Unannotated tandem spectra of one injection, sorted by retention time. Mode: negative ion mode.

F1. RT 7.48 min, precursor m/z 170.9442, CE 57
90.1221, 17
102.2426, 21
102.9566, 100
107.6064, 18
118.0601, 19

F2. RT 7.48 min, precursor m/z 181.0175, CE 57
112.9856, 100

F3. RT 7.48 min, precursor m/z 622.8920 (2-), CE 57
95.2119, 10
95.4089, 11
99.6340, 10
112.9855, 100
164.9039, 11
181.6781, 10
248.9602, 20
282.3163, 12
302.1062, 10
316.9460, 14
320.1707, 11
384.9359, 18

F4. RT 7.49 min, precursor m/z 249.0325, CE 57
112.9856, 100
113.0068, 2
180.9731, 2

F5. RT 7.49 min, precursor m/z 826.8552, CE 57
93.0508, 4
112.0569, 4
112.9856, 100
180.9727, 15
248.9599, 24
269.0229, 5
316.9490, 25
384.9346, 12
401.6766, 4
443.0847, 4
452.9229, 10
613.4495, 5

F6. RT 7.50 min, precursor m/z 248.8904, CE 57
112.9856, 100
180.9730, 2

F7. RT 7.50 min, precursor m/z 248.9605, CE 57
112.9856, 100
180.9730, 3

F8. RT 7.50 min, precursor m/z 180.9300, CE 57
112.9856, 100

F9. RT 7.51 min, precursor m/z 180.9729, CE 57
112.9856, 100

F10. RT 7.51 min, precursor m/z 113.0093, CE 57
57.0623, 38
74.8568, 40
84.9907, 100
89.7721, 38
93.5860, 43

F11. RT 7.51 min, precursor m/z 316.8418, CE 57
112.9856, 100
180.9730, 11

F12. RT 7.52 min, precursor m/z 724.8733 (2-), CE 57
112.9856, 100
180.9728, 12
248.9605, 41
316.9478, 60
384.9353, 28
452.9234, 13
520.9121, 6
588.9008, 3

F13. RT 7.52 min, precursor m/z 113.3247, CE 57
84.9907, 100
85.3208, 53
93.5870, 52
100.7203, 52

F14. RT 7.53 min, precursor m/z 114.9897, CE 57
62.8184, 96
84.9902, 100

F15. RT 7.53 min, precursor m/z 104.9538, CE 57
50.6139, 85
57.6083, 80
62.2190, 96
66.4146, 92
68.2095, 81
74.8587, 84
76.9592, 87
79.2365, 100
87.4580, 90
100.4527, 86

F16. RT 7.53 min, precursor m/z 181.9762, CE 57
57.2679, 6
61.2855, 6
71.7013, 7
88.7165, 7
112.9857, 59
113.9890, 100

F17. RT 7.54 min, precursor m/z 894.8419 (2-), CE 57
180.9729, 48
200.4216, 6
248.9605, 100
316.9468, 56
327.4004, 6
384.9351, 35
442.6312, 8
452.9210, 33
520.9125, 35
588.8968, 32
656.8880, 34
724.8716, 19
792.8593, 20
860.8483, 23
902.8410, 6
928.8250, 11
1044.1840, 7
1646.3792, 7

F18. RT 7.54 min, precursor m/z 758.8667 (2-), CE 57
112.9856, 100
180.9726, 15
230.5152, 2
248.9606, 32
302.7008, 4
316.9484, 18
366.4984, 3
384.9329, 13
452.9234, 13
520.9085, 10
588.8969, 8
656.8900, 6
715.4922, 2
792.8705, 2

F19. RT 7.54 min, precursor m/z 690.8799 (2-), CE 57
112.9855, 100
180.9729, 16
245.8573, 2
248.9604, 37
316.9480, 31
384.9344, 20
452.9211, 16
520.9095, 11
553.3998, 2
581.0204, 3
588.8997, 6
656.8828, 2
1052.6858, 2

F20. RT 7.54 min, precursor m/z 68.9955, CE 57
55.2349, 82
66.2279, 100
68.9956, 94

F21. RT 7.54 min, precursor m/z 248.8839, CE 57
112.9856, 100
180.9734, 2

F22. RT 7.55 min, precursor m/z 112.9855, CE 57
54.7709, 100

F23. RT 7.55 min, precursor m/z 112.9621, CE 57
61.7335, 28
84.9907, 100

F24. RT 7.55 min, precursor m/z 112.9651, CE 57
68.9957, 19
84.9906, 100
104.9213, 5

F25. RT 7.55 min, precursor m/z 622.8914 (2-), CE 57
95.1606, 7
112.9856, 100
124.6516, 7
147.1807, 7
155.9744, 7
169.6536, 8
180.9727, 14
248.9608, 46
271.3867, 9
302.6865, 8
316.9481, 36
384.9368, 25
603.0764, 9
653.9725, 8
985.0820, 7

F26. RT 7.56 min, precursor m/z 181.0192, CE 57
112.9856, 100

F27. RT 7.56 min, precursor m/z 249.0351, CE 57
112.9856, 100
180.9722, 2

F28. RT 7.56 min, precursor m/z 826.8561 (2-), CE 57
118.4462, 9
180.9726, 61
220.3559, 9
248.9607, 100
316.9481, 62
317.9510, 9
384.9354, 48
442.3413, 8
452.9232, 49
520.9128, 43
588.9001, 51
633.2314, 9
656.8854, 31
724.8721, 21
792.8687, 15

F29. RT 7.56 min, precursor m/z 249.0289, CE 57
112.9856, 100
180.9731, 2

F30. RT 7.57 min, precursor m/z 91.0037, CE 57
57.1871, 100
69.7905, 81
75.3200, 93

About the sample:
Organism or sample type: Homo sapiens; Rickettsia parkeri
Instrument: Thermo Q Exactive HF hybrid Orbitrap
This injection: treatment: Rickettsia parkeri infection; time: 4 days; material: A549 cells; strain: A549; genotype: Rickettsia parkeri & human
Project: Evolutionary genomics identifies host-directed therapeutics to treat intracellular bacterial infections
